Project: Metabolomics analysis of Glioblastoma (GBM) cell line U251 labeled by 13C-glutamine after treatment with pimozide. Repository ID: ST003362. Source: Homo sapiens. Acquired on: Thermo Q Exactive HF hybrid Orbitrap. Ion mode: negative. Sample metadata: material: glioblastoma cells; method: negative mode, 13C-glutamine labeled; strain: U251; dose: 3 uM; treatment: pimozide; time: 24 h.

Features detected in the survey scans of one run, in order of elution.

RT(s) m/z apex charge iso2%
772 204.944 2.4e5 - -
773 288.064 1.7e5 - -
774 215.092 2.2e5 - -
774 184.985 2.0e5 - -
774 187.861 2.4e5 - -
776 166.833 1.8e5 - -
777 164.836 1.6e6 - -
777 255.822 4.5e5 - -
777 257.819 4.4e5 - -
778 158.847 3.4e5 - -
778 197.808 2.9e5 - -
778 195.811 2.3e5 - -
779 210.877 2.1e5 - -
781 159.066 4.1e5 1 -
785 233.048 2.4e5 - -
789 131.071 1.9e5 - -
792 144.978 3.1e5 - -
794 143.071 1.7e5 1 -
797 186.113 1.4e6 1 -
801 180.973 6.1e5 - -
801 248.960 6.1e5 - -
801 151.062 3.6e5 - -
801 316.947 3.3e5 - -
801 164.957 2.0e5 - -
802 102.957 7.4e5 - -
802 96.969 6.7e5 - -
802 127.001 5.0e5 - -
802 104.954 2.3e5 - -
802 92.928 1.9e5 - -
808 115.076 4.5e5 1 -
812 182.009 4.5e5 1 -
815 243.087 3.2e5 1 -
815 189.077 2.7e5 1 -
815 91.004 1.1e6 - -
816 158.847 2.9e5 - -
816 164.836 1.4e6 - -
818 202.108 1.9e5 1 -
820 197.808 2.7e5 - -
820 195.811 2.2e5 - -
821 255.822 4.8e5 - -
821 257.819 4.6e5 - -
823 159.066 2.2e5 - -
824 190.928 3.2e5 - -
827 202.108 2.3e5 1 -
828 261.070 2.5e5 1 -
828 183.066 6.0e5 1 -
828 154.014 1.9e5 1 -
829 116.928 2.1e5 - -
844 179.035 4.4e5 1 -
848 487.305 1.9e5 1 32
858 173.082 7.3e5 1 -
858 171.066 8.8e5 - -
863 187.097 3.6e5 1 -
866 145.087 2.3e5 1 -
867 236.092 1.9e5 1 -
876 207.066 2.7e5 1 -
878 178.978 3.2e5 - -
878 259.001 2.1e5 - -
880 146.939 1.7e5 - -
889 200.129 3.6e5 1 -
890 182.009 7.2e5 1 -
893 173.082 8.3e5 1 -
893 261.134 1.7e5 - -
894 199.097 2.0e5 1 -
896 573.271 2.1e5 1 -
899 69.009 3.9e5 - -
910 136.863 1.2e6 - -
912 121.029 4.0e5 1 -
917 237.076 6.4e5 1 2
927 255.087 2.0e5 1 -
928 249.032 5.2e5 1 -
932 229.108 1.7e5 - -
933 136.863 6.8e5 - -
934 160.842 4.2e5 - -
934 171.103 3.0e5 1 -
935 93.034 2.0e5 - -
935 237.076 1.7e5 - -
937 256.155 2.7e5 1 -
937 145.087 5.8e5 1 -
938 227.092 5.4e5 - -
939 221.082 1.8e5 1 -
942 173.082 3.3e5 - -
943 185.082 7.7e5 1 1
943 138.020 4.0e5 1 -
945 162.839 4.1e5 - -
946 166.014 6.5e5 1 -
946 288.127 2.1e5 1 -
947 213.055 2.3e5 1 -
947 237.077 1.7e5 1 -
950 173.118 1.7e5 1 -
957 291.007 4.1e5 - -
957 276.991 3.5e5 - -
962 243.123 1.9e5 1 -
962 245.139 2.0e5 - -
965 241.108 1.7e5 1 -
966 329.190 2.8e5 1 -
967 506.690 1.8e5 2 -
969 211.000 2.5e5 - -
970 173.118 2.1e5 1 -
975 159.103 4.5e5 1 -
982 257.139 2.4e5 1 -
983 201.113 1.6e6 1 1
987 239.092 2.1e5 1 -
994 207.066 2.1e5 1 -
995 308.998 5.2e5 - -
995 245.002 1.7e5 - -
996 160.842 1.7e5 - -
996 239.092 2.2e5 - -
998 228.160 1.6e6 1 1
1001 257.139 2.1e5 1 -
1002 187.098 2.4e5 1 -
1004 323.013 3.0e5 - -
1007 168.103 2.5e5 1 -
1007 231.006 3.4e5 - -
1007 183.004 2.5e5 1 -
1008 215.129 1.7e5 1 -
1009 190.994 1.7e5 - -
1009 170.987 2.0e5 - -
1009 294.982 1.9e5 - -
1010 159.103 2.9e5 1 -
1011 293.006 2.2e5 - -
1013 176.998 3.3e5 - -
1013 247.001 1.0e6 1 -
1013 211.097 7.3e5 - -
1013 239.092 2.2e5 1 -
1014 228.990 7.9e5 - -
1014 208.984 2.2e5 1 -
1020 241.010 2.0e5 - -
1020 215.129 6.8e5 1 -
1022 341.004 4.2e5 - -
1028 209.085 1.0e6 1 4
1028 152.035 2.4e5 1 -
1029 310.163 3.1e5 1 -
1029 355.020 2.9e5 - -
1029 278.152 2.4e5 1 36
1030 173.118 5.3e5 1 -
1032 326.988 2.8e5 1 -
1033 357.061 5.2e5 1 4
1034 269.081 1.8e5 1 -
1037 223.000 3.2e5 - -
1037 279.007 9.2e5 1 -
1037 259.000 2.6e5 - -
1039 248.996 2.8e5 - -
1039 274.995 1.7e5 - -
1042 246.981 1.2e6 1 -
1042 241.144 1.7e5 1 -
1043 244.137 5.5e5 - -
1045 358.994 3.2e5 1 -
1045 255.006 1.7e5 - -
1046 373.010 3.7e5 - -
1046 276.991 1.9e5 - -
1046 321.017 1.7e5 - -
1046 387.028 1.7e5 1 -
1048 134.865 8.3e5 - -
1049 307.000 2.1e5 - -
1049 238.995 4.7e5 1 -
1050 310.996 3.7e5 - -
1050 220.984 2.2e5 - -
1050 240.990 4.4e5 1 -
1050 218.988 3.0e5 - -
1050 260.996 3.0e5 1 -
1050 391.000 2.9e5 - -
1051 229.144 3.1e5 1 -
1051 132.868 8.1e5 - -
1051 136.863 2.9e5 - -
1051 130.992 2.1e5 - -
1052 194.988 2.4e5 - -
1053 330.174 1.8e5 - -
1054 268.985 2.4e5 - -
1056 296.997 1.5e6 1 -
1056 202.994 1.7e5 - -
1057 173.118 1.9e5 - -
1059 311.013 1.7e5 - -
1061 235.097 2.1e5 1 -
1061 339.008 2.8e5 1 -
1061 278.987 5.1e5 1 -
1061 281.003 2.4e5 - -
1061 94.995 2.3e5 - -
1062 324.991 2.1e5 - -
1062 144.992 1.9e5 - -
1063 269.139 2.4e5 1 -
1064 305.081 3.8e5 1 -
1064 262.993 2.2e5 1 -
1064 245.002 2.3e5 1 -
1065 303.007 2.1e5 - -
1065 405.017 2.5e5 1 -
1065 289.069 3.6e5 1 -
1065 280.985 1.7e5 - -
1066 227.129 2.0e5 1 -
1068 287.012 2.4e5 1 -
1068 329.004 3.2e5 1 -
1068 259.000 2.9e5 1 -
1069 300.991 2.4e5 - -
1069 326.988 2.0e5 - -
1069 240.990 1.0e6 1 -
1070 291.007 3.0e5 1 -
1071 272.996 2.2e5 - -
1071 343.020 1.7e5 - -
1072 252.096 3.2e5 1 -
1072 207.102 3.2e5 1 -
1074 423.007 2.2e5 - -
1074 283.001 2.1e5 1 -
1075 256.985 1.4e6 1 -
1075 282.982 4.9e5 1 8
1075 328.986 2.5e5 1 -
1076 234.983 2.2e5 - -
1078 243.160 4.3e5 1 -
1079 258.981 6.7e5 1 -
1079 305.003 4.7e5 - -
1081 361.011 3.3e5 - -
1082 326.988 1.8e5 - -
1083 318.982 2.8e5 1 -
1083 356.997 4.2e5 1 -
1083 320.997 4.0e5 - -
1083 296.978 2.6e5 - -
1086 346.994 3.1e5 1 -
1087 314.988 1.4e6 1 -
1088 209.154 6.4e5 1 -
1088 321.131 2.8e5 1 -
1089 177.092 9.3e5 1 -
1090 274.975 9.1e5 1 -
1090 191.108 8.8e5 1 -
1090 146.966 3.5e5 - -
1091 257.139 2.0e5 1 -
1095 379.000 4.1e5 - -
1098 338.988 3.4e5 1 -
1098 374.986 2.2e5 - -
1099 337.009 2.0e5 1 -
1102 241.144 2.7e5 - -
1102 325.009 2.6e5 1 -
1103 322.993 3.3e5 - -
1105 293.175 2.7e5 - -
1106 298.994 1.7e5 1 -
1108 323.150 3.1e5 1 -
1116 343.000 2.8e5 1 -
1119 355.000 2.5e5 - -
1127 239.129 1.4e6 - -
1127 224.093 2.2e5 1 -
1127 195.139 2.1e5 1 -
1128 240.132 2.0e5 - -
1133 293.175 1.8e5 1 -
1135 372.989 2.2e5 - -
1137 210.077 3.0e5 1 -
1138 236.093 1.8e5 - -
1148 253.083 4.0e5 - -
1148 209.101 6.6e5 - -
1160 275.165 3.9e5 1 -
1183 239.067 1.7e5 1 -
1194 233.154 9.9e5 1 2
1204 118.924 7.5e5 - -
1221 452.922 2.8e5 - -
1224 249.149 2.0e5 - -
1243 387.155 3.8e5 - -
1252 182.988 1.1e6 - -
1262 387.156 3.0e5 - -
1279 228.994 5.4e5 - -
1299 146.966 1.7e5 - -
1300 398.233 3.8e5 1 -
1304 86.008 2.1e5 - -
1308 86.008 2.1e5 - -
1310 116.921 9.9e5 - -
1310 98.939 8.8e5 - -
1310 113.926 4.4e5 - -
1310 212.911 1.9e5 - -
1310 141.924 6.4e5 - -
1312 102.932 4.6e5 - -
1312 117.919 2.5e5 - -
1312 312.836 3.0e5 - -
1313 377.272 3.9e5 - -
1315 142.929 4.7e5 - -
1315 145.923 1.0e6 - -
1319 136.892 7.2e5 - -
1319 355.158 6.9e5 1 6
1319 135.895 2.3e5 - -
1319 86.008 2.0e5 - -
1327 99.926 1.6e6 - -
1327 158.939 3.6e5 - -
1327 135.971 1.2e6 - -
1327 92.928 7.7e5 - -
1327 94.925 4.9e5 - -
1327 119.947 3.8e5 - -
1327 100.961 2.7e5 - -
1327 323.909 1.8e5 - -
1327 164.928 1.7e6 - -
1327 129.976 1.7e6 - -
1327 510.880 1.6e6 1 32
1327 331.841 1.6e6 - -
1327 123.902 1.6e6 - -
1327 166.926 1.2e6 - -
1327 125.900 1.1e6 - -
1327 329.844 1.1e6 - -
1327 578.868 1.0e6 - -
1327 240.928 9.8e5 - -
1327 333.839 9.1e5 - -
1327 134.047 9.0e5 - -
1327 170.944 8.1e5 - -
1327 296.890 7.3e5 - -
1327 232.763 7.0e5 - -
1327 234.761 5.7e5 - -
1327 364.877 5.3e5 - -
1327 646.856 5.2e5 - -
1327 227.793 5.0e5 - -
1327 298.887 4.9e5 - -
1327 159.869 4.7e5 - -
1327 333.938 4.4e5 - -
1327 432.864 4.0e5 - -
1327 218.988 3.9e5 - -
1327 230.766 3.9e5 - -
1327 580.866 3.6e5 - -
1327 388.921 3.5e5 - -
1327 139.002 3.4e5 - -
1327 500.851 3.4e5 - -
1327 456.909 3.2e5 - -
1327 366.874 3.2e5 - -
1327 320.934 3.1e5 - -
1327 265.950 3.0e5 - -
1327 228.902 3.0e5 - -
1327 172.941 2.8e5 - -
1327 68.996 2.8e5 - -
1327 401.925 2.7e5 - -
1327 524.896 2.7e5 - -
1327 197.963 2.5e5 - -
1327 714.843 2.4e5 - -
1327 434.861 2.4e5 - -
1327 568.840 2.4e5 - -
1327 592.884 2.4e5 - -
1327 200.998 2.4e5 - -
1327 250.994 2.3e5 - -
1327 502.849 2.1e5 - -
1327 230.899 2.0e5 - -
1327 469.912 2.0e5 - -
1327 127.897 2.0e5 - -
1327 268.985 2.0e5 - -
1327 278.973 1.7e5 - -
1327 398.950 1.6e6 1 -
1327 466.937 1.4e6 - -
1327 262.976 1.3e6 1 -
1327 100.904 1.0e6 - -
1327 534.924 9.3e5 - -
1327 656.885 8.8e5 - -
1327 602.912 7.7e5 - -
1327 339.911 7.6e5 1 -
1327 367.906 7.5e5 1 -
1327 231.945 7.1e5 - -
1327 194.989 5.7e5 - -
1327 435.894 5.5e5 1 -
1327 475.885 5.4e5 1 -
1327 233.943 5.2e5 - -
1327 724.873 4.1e5 - -
1327 112.006 4.0e5 - -
1327 400.908 3.1e5 - -
1327 332.921 3.0e5 - -
1327 148.924 3.0e5 - -
1327 109.986 2.8e5 - -
1327 468.897 2.7e5 - -
1327 543.872 2.7e5 - -
1327 670.900 2.7e5 - -
1327 113.981 2.5e5 - -
1327 86.008 2.4e5 - -
1327 144.894 2.3e5 - -
1327 128.960 2.2e5 - -
1327 503.880 2.2e5 - -
1327 108.935 2.1e5 - -
1327 152.992 2.0e5 - -
1327 536.884 2.0e5 - -
1327 264.934 1.9e5 - -
1327 236.758 1.8e5 - -
1327 464.878 1.5e6 - -
1327 138.860 1.2e6 - -
1327 532.865 8.9e5 - -
1327 600.853 4.4e5 - -
1327 412.902 4.0e5 - -
1327 546.880 3.7e5 - -
1327 534.861 3.0e5 - -
1327 668.840 2.4e5 - -
1327 602.850 2.1e5 - -
1327 614.868 1.8e5 - -
1327 480.889 1.8e5 - -
1327 522.836 1.7e5 - -
1327 410.906 9.8e5 - -
1327 386.862 7.7e5 1 67
1327 342.919 6.5e5 - -
1327 466.875 5.6e5 - -
1327 478.893 4.7e5 - -
1327 400.882 3.5e5 - -
1327 454.848 3.4e5 - -
1327 325.905 3.1e5 - -
1327 393.893 2.8e5 - -
1327 332.895 2.5e5 1 -
1327 456.846 2.1e5 - -
1327 394.891 1.9e5 - -
1328 318.874 6.7e5 - -
1328 274.931 6.0e5 - -
1328 320.871 4.7e5 - -
1328 257.918 4.6e5 - -
1328 478.830 3.3e5 - -
1328 344.914 2.9e5 - -
1328 544.821 2.8e5 - -
1328 276.927 2.6e5 - -
1328 546.817 2.2e5 - -
